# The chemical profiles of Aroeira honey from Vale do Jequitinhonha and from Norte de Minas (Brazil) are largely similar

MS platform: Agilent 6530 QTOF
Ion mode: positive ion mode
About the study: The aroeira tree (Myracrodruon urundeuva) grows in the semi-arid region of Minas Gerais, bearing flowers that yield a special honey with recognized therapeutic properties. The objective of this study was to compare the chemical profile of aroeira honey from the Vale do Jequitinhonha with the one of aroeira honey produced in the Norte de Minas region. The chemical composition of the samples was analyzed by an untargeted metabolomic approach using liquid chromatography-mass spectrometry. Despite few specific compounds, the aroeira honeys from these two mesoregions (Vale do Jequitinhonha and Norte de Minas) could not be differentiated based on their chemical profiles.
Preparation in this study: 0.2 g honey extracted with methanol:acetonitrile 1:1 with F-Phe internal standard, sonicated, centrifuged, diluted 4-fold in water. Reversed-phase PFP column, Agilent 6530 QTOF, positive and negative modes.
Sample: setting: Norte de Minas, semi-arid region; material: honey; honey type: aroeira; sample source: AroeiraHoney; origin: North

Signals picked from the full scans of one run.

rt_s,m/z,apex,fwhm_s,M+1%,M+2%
450,399.147,1.4e3,10,-,-
450,426.176,1.2e3,5,-,-
450,294.137,1.2e3,4,-,-
450,322.128,3.5e3,5,32,-
450,313.126,1.2e3,2,-,-
451,352.144,1.4e3,5,-,-
451,146.060,5.4e3,4,16,-
452,308.114,3.0e3,4,-,-
452,310.097,2.2e3,10,-,-
452,306.135,1.9e3,11,-,-
452,352.138,1.7e3,5,-,-
452,185.112,1.5e3,20,-,-
453,373.184,1.7e3,4,-,-
453,137.967,1.4e3,10,-,-
453,224.092,1.1e3,13,-,-
454,292.121,2.3e3,6,-,-
454,313.129,1.5e3,4,-,-
454,152.982,1.4e3,11,-,-
454,309.098,4.7e3,4,-,-
454,165.056,2.8e3,3,-,-
454,281.104,1.5e3,4,-,-
454,365.103,1.5e3,6,-,-
454,170.997,1.4e3,7,-,-
454,236.128,1.2e3,5,-,-
454,315.157,1.2e3,10,-,-
455,493.181,2.3e3,6,29,-
455,149.061,2.0e3,4,-,-
455,282.099,1.8e3,5,-,-
455,126.968,1.3e3,10,-,-
455,254.103,4.3e3,5,-,-
455,391.188,4.0e3,4,29,-
455,402.116,2.6e3,4,-,-
455,218.081,1.5e3,3,-,-
455,467.205,1.1e3,5,-,-
456,502.193,4.2e3,9,32,19
456,205.052,1.6e3,6,-,-
456,327.107,1.1e3,5,-,-
456,542.186,2.0e3,10,-,-
456,164.072,1.2e3,3,-,-
457,127.073,1.2e3,7,-,-
